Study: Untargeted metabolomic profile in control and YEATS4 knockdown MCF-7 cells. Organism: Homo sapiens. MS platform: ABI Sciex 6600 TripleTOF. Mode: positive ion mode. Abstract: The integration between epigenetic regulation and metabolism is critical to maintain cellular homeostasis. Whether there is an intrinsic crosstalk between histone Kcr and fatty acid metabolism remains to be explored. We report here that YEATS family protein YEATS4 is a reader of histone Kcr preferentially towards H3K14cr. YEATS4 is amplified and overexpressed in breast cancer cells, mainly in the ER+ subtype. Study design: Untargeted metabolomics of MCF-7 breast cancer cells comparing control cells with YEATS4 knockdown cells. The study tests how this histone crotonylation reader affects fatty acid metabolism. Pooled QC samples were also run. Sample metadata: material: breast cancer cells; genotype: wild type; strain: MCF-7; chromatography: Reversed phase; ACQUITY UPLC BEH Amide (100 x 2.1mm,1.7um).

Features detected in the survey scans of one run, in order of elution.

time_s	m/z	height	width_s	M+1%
29	249.012	5.7e3	4	-
29	512.484	4.7e3	2	-
29	464.275	2.8e3	3	-
29	647.546	2.1e3	3	55
30	447.408	7.9e3	2	-
32	226.189	1.3e4	5	-
32	321.328	4.0e3	3	-
33	209.163	1.1e4	2	-
33	275.185	1.1e4	3	-
33	208.177	9.2e3	4	-
33	661.550	8.4e3	2	-
33	198.192	7.1e3	2	-
33	191.149	5.8e3	3	-
33	493.356	5.6e3	3	-
33	358.264	3.3e3	2	-
33	437.331	2.8e3	4	-
33	408.267	2.3e3	4	-
33	686.229	1.6e3	15	-
33	281.276	1.3e4	2	-
33	463.346	1.3e4	3	31
33	263.248	1.1e4	3	26
33	265.263	9.1e3	3	-
33	417.355	7.1e3	3	32
33	109.104	7.0e3	5	-
33	447.276	5.7e3	3	-
33	153.096	3.7e3	3	-
33	142.126	3.4e3	3	-
33	125.100	3.2e3	3	-
33	195.130	2.6e3	3	-
33	163.154	2.3e3	3	-
33	184.178	1.6e3	5	-
34	424.380	1.5e4	2	-
34	278.258	7.6e3	5	-
34	217.115	4.3e3	11	-
34	475.160	4.0e3	3	-
34	350.319	2.6e3	7	-
34	149.137	2.0e3	6	-
34	506.438	2.0e3	3	-
34	365.332	1.6e3	3	-
34	307.203	1.6e3	4	-
34	517.397	1.6e3	3	-
34	370.345	5.5e3	3	-
34	268.273	5.0e3	3	-
34	314.317	4.5e3	3	-
34	538.186	4.3e3	11	37
34	611.209	3.2e3	14	-
34	684.231	3.0e3	14	-
34	441.392	3.0e3	6	-
34	612.206	2.6e3	15	46
35	437.209	1.1e4	3	-
35	409.181	8.1e3	3	28
35	308.308	8.1e3	4	-
35	133.105	2.4e3	6	-
35	107.088	1.8e3	6	-
36	281.113	1.5e4	5	-
36	121.068	1.1e4	3	-
36	905.511	9.3e3	3	47
36	103.057	5.3e3	3	-
36	523.259	3.2e3	3	-
36	265.117	2.6e3	3	-
36	127.043	2.6e3	2	-
36	95.088	2.0e3	6	-
36	161.136	1.5e3	5	-
36	924.577	1.6e4	3	51
36	887.597	8.3e3	3	49
36	940.574	7.8e3	3	59
36	298.145	7.6e3	2	-
36	540.468	7.5e3	3	-
36	922.560	6.2e3	3	53
36	695.532	6.2e3	3	57
36	865.537	5.7e3	5	65
36	214.188	3.8e3	3	-
36	861.583	3.6e3	3	-
36	939.563	3.1e3	3	-
37	122.099	1.3e4	2	-
37	415.339	1.1e4	7	-
37	346.307	6.6e3	3	-
37	862.594	6.0e3	3	57
37	847.583	4.2e3	4	-
37	825.541	3.3e3	4	-
37	827.558	3.2e3	4	63
37	336.081	3.0e3	3	-
37	858.562	2.8e3	3	-
37	897.605	2.5e3	3	-
37	900.572	1.9e3	3	-
37	1004.626	1.7e3	3	-
37	99.058	1.6e3	9	-
37	902.590	1.5e3	3	-
37	873.595	1.5e3	3	-
38	819.549	1.4e4	4	55
38	836.579	9.5e3	4	48
38	878.593	7.9e3	2	56
38	649.545	6.7e3	2	-
38	841.537	5.1e3	4	69
38	956.629	4.4e3	2	-
38	367.336	4.3e3	3	-
38	353.319	4.2e3	3	-
38	97.079	4.1e3	2	-
38	859.525	3.8e3	3	-
38	876.574	3.7e3	3	-
38	895.587	2.5e3	3	-
38	351.302	2.5e3	5	-
38	384.109	2.1e3	4	-
38	570.481	1.5e4	3	-
38	795.550	1.5e4	4	41
38	775.524	1.2e4	3	51
38	812.577	1.0e4	3	-
38	815.518	9.2e3	3	50
38	831.532	7.1e3	5	55
38	817.533	7.0e3	3	40
38	801.541	5.2e3	3	59
38	852.567	4.8e3	5	53
38	327.301	4.2e3	3	-
38	814.591	3.4e3	3	-
38	807.551	3.3e3	3	74
38	779.557	3.1e3	3	48
38	442.354	2.5e3	3	-
38	928.605	1.6e3	4	-
39	556.464	1.5e4	2	-
39	109.104	1.4e4	3	-
39	335.271	1.4e4	3	-
39	416.333	1.2e4	3	-
39	785.547	8.3e3	3	62
39	251.194	7.1e3	4	-
39	777.538	6.5e3	3	38
39	184.066	5.9e3	3	-
39	797.564	5.7e3	3	61
39	790.592	4.7e3	3	-
39	767.519	4.2e3	3	-
39	299.269	4.2e3	3	-
39	762.558	4.2e3	3	41
39	773.567	3.9e3	3	-
39	757.512	3.4e3	3	55
39	166.055	2.8e3	2	-
39	759.529	2.1e3	3	-
39	67.056	1.7e3	6	-
39	144.085	1.6e3	5	-
40	614.509	1.2e4	3	38
40	747.547	9.7e3	3	-
40	173.077	6.9e3	3	-
40	769.532	6.6e3	3	48
40	729.537	3.1e3	3	-
40	741.500	3.1e3	3	-
40	736.544	2.5e3	3	-
40	558.460	1.5e4	2	56
40	485.376	1.4e4	5	35
40	378.279	1.3e4	4	-
40	243.193	1.3e4	3	-
40	402.279	1.3e4	2	-
40	300.301	1.2e4	3	-
40	388.300	8.8e3	2	-
40	107.052	8.1e3	3	-
40	287.423	4.8e3	3	-
40	185.077	3.2e3	3	-
40	145.080	2.1e3	3	-
40	268.237	2.1e3	5	-
40	329.017	2.0e3	14	-
41	658.538	1.2e4	3	-
41	229.041	1.0e4	2	-
41	368.332	3.6e3	3	-
41	358.252	3.5e3	3	-
41	247.103	2.5e3	5	-
41	397.323	1.9e3	4	-
41	227.185	1.8e3	5	-
41	531.428	1.5e3	7	-
42	356.294	9.9e3	3	-
42	298.286	8.8e3	3	-
42	643.434	8.8e3	3	-
42	428.329	5.5e3	3	-
42	250.996	5.1e3	4	-
42	132.049	5.1e3	4	-
42	391.299	4.3e3	8	-
42	680.510	4.3e3	3	-
42	617.418	4.1e3	3	-
42	515.433	3.8e3	3	-
42	157.080	3.3e3	5	-
42	124.090	3.3e3	17	-
42	119.038	3.3e3	6	-
42	653.573	2.7e3	3	-
42	447.367	2.2e3	7	-
42	444.323	2.2e3	2	-
42	135.084	2.0e3	3	-
42	206.097	2.0e3	10	-
42	203.146	1.4e4	2	-
42	403.191	9.8e3	2	-
42	283.129	9.0e3	3	-
42	265.012	5.3e3	7	-
42	296.271	3.9e3	6	-
42	86.099	3.5e3	5	-
42	371.330	3.0e3	13	-
42	223.984	1.7e3	6	-
43	381.325	8.8e3	2	-
43	695.531	7.8e3	2	58
43	88.078	3.7e3	6	-
43	647.529	3.1e3	3	-
43	186.119	2.6e3	3	-
43	147.085	1.5e3	6	-
44	601.545	1.6e4	2	38
44	651.560	1.2e4	3	40
44	180.108	1.2e4	2	-
44	205.093	1.2e4	14	-
44	621.513	1.0e4	3	44
44	587.369	7.2e3	2	-
44	598.516	7.1e3	3	-
44	310.213	6.3e3	7	-
44	174.084	4.4e3	4	-
44	91.057	4.2e3	4	-
44	595.495	3.6e3	4	45
44	417.354	3.6e3	4	-
45	764.577	1.1e4	3	-
45	597.512	9.3e3	4	-
45	563.524	8.5e3	4	-
45	274.202	7.6e3	2	-
45	771.548	7.3e3	3	27
45	589.544	6.6e3	2	-
45	736.543	4.9e3	2	-
45	100.078	4.6e3	6	-
45	561.509	4.5e3	3	-
45	571.496	3.2e3	2	-
45	281.259	1.9e3	6	-
45	72.082	1.6e3	3	-
45	81.047	6.5e3	3	-
45	146.064	5.5e3	5	-
45	122.075	5.0e3	3	-
46	208.177	9.7e3	2	-
46	340.305	6.1e3	3	-
46	84.047	5.4e3	3	-
46	237.206	3.2e3	5	-
46	269.221	1.6e3	2	-
46	125.074	1.6e3	4	-
47	332.330	1.6e4	4	23
47	134.085	1.3e4	4	-
47	116.074	1.1e4	4	-
47	848.654	4.9e3	7	-
47	111.058	3.3e3	10	-
48	822.638	1.3e4	3	-
48	864.675	1.1e4	3	-
48	798.629	8.2e3	3	44
48	272.267	7.9e3	4	-
48	803.577	6.6e3	3	-
48	649.551	5.5e3	3	-
48	842.602	5.4e3	2	-
48	230.256	5.4e3	3	-
48	839.662	4.6e3	3	-
48	849.659	4.5e3	3	-
48	814.665	4.1e3	3	-
48	280.173	4.1e3	3	-
48	824.647	3.3e3	3	-
48	879.606	3.0e3	3	-
48	939.708	3.0e3	3	-
48	850.673	3.0e3	4	-
48	853.599	2.8e3	3	-
48	936.684	2.7e3	3	-
48	841.592	2.0e3	3	-
48	736.523	1.5e4	3	72
48	740.550	1.5e4	3	-
48	362.341	1.4e4	3	-
48	742.569	1.1e4	4	42
48	776.556	5.7e3	3	-
48	712.523	4.9e3	4	-
48	880.621	4.8e3	3	-
48	446.279	3.2e3	2	-
48	757.268	3.2e3	3	-
48	490.304	3.1e3	3	-
48	750.542	3.0e3	4	53
48	817.624	2.0e3	4	-
48	715.539	2.0e3	4	-
48	711.509	1.6e3	3	-
48	778.185	1.6e3	4	-
49	728.325	4.0e3	3	49
49	840.590	2.1e3	5	-
49	870.630	2.0e3	3	-
50	908.652	6.0e3	5	-
50	722.589	4.5e3	3	-
50	146.064	3.1e3	3	-
50	184.080	3.0e3	4	-
50	182.098	2.8e3	3	-
50	703.538	5.0e3	8	-
50	394.303	3.7e3	15	-
50	714.535	3.3e3	6	-
50	89.073	1.6e3	4	-
50	334.310	1.5e3	4	-
52	498.326	3.1e3	4	31
52	83.012	2.9e3	56	-
52	96.047	7.3e3	6	-
52	122.689	6.2e3	3	-
52	105.047	5.7e3	4	-
52	106.031	4.7e3	6	-
52	537.188	4.5e3	52	-
52	169.139	3.3e3	14	-
52	230.101	2.3e3	3	-
52	685.231	2.1e3	13	-
53	470.407	1.9e3	5	40
53	329.020	1.6e3	9	-
53	801.571	1.5e3	10	-
53	302.282	1.5e3	7	-
53	339.300	1.9e3	4	-
54	536.187	7.5e3	102	-
54	610.209	4.6e3	81	-
55	282.289	1.1e4	10	24
55	195.129	6.5e3	16	-
55	286.321	4.7e3	3	25
55	470.402	1.8e3	4	44
55	130.068	8.5e3	13	-
55	108.058	7.4e3	39	-
55	79.023	3.7e3	7	-
55	280.108	1.8e3	20	-
56	300.301	9.1e3	12	22
56	218.219	8.1e3	5	18
56	612.211	2.3e3	11	-
56	310.213	2.0e3	48	-
57	280.274	3.0e3	13	-
57	262.247	4.5e3	4	12
57	298.285	3.1e3	8	30
57	265.014	1.7e3	33	-
58	306.277	1.9e3	7	-
59	239.157	1.4e4	18	13
59	151.101	2.8e3	12	-
60	327.020	1.9e3	55	-
60	133.090	1.6e3	22	-
60	254.257	1.7e3	9	-
61	722.589	1.5e3	34	-
62	258.231	9.0e3	5	20
62	221.100	1.6e3	44	-
63	144.085	1.7e3	45	-
64	283.186	1.1e4	9	14
64	100.078	3.9e3	49	-
65	288.300	1.5e4	7	19
65	300.213	6.0e3	9	19
66	858.635	2.3e3	27	-
66	273.451	2.2e3	7	-
66	102.058	2.0e3	11	-
66	145.082	1.8e3	3	-
66	206.146	3.0e3	14	-
66	211.105	2.3e3	8	-
66	247.102	1.8e3	32	-
68	120.069	4.1e3	11	-
68	256.273	2.3e3	8	-
68	227.184	2.1e3	12	-
69	318.313	1.6e4	6	16
69	258.169	2.9e3	8	19
69	146.064	1.5e3	38	-
70	261.140	1.5e3	22	-
70	244.271	3.3e3	7	18
70	240.161	2.0e3	9	-
71	244.273	3.2e3	8	18
72	246.253	4.3e3	6	20
72	345.244	2.0e3	22	-
72	135.059	1.9e3	11	-
73	355.077	6.7e3	10	22
74	242.293	2.0e3	6	-
75	280.173	1.9e3	21	-
75	819.607	1.8e3	29	-
76	329.017	1.6e3	49	-
76	147.085	1.6e3	18	-
77	296.146	2.1e3	17	-
77	371.329	2.2e3	17	-
77	359.148	1.6e3	13	-
78	577.541	1.5e3	9	40
79	685.233	1.6e3	42	-
79	173.076	1.6e3	54	-
80	214.260	3.3e3	5	16
80	218.219	2.0e3	8	-
80	575.530	1.9e3	6	-
81	211.115	3.4e3	10	18
83	163.128	3.5e3	14	15
83	314.102	2.3e3	4	-
84	839.665	1.5e3	23	-
85	314.106	2.3e3	9	-
85	797.620	3.7e3	26	-
87	794.603	1.2e4	23	-
87	344.242	8.6e3	22	-
87	812.647	6.1e3	24	45
88	244.272	1.6e4	19	19
88	792.587	1.0e4	21	50
88	796.617	9.4e3	21	-
88	327.214	4.7e3	22	-
88	385.288	4.2e3	24	30
88	557.309	2.2e3	17	49
88	776.555	2.1e3	16	-
89	102.057	2.3e3	7	-
89	254.220	1.7e3	11	-
89	147.081	5.4e3	8	-
90	822.637	2.4e3	8	-
91	798.631	2.9e3	29	-
91	272.305	2.5e3	9	32
91	829.604	1.7e3	25	-
91	597.512	2.1e3	7	-
91	814.665	1.8e3	19	-
92	135.059	6.0e3	9	-
92	831.613	1.5e3	14	-
93	763.543	4.5e3	17	-
93	258.169	2.7e3	9	-
93	803.578	2.4e3	30	-
93	768.586	1.6e4	17	43
93	388.269	8.8e3	11	-
93	107.063	6.5e3	9	-
93	776.554	2.6e3	12	-
93	158.065	2.5e3	50	-
93	623.528	2.3e3	22	-
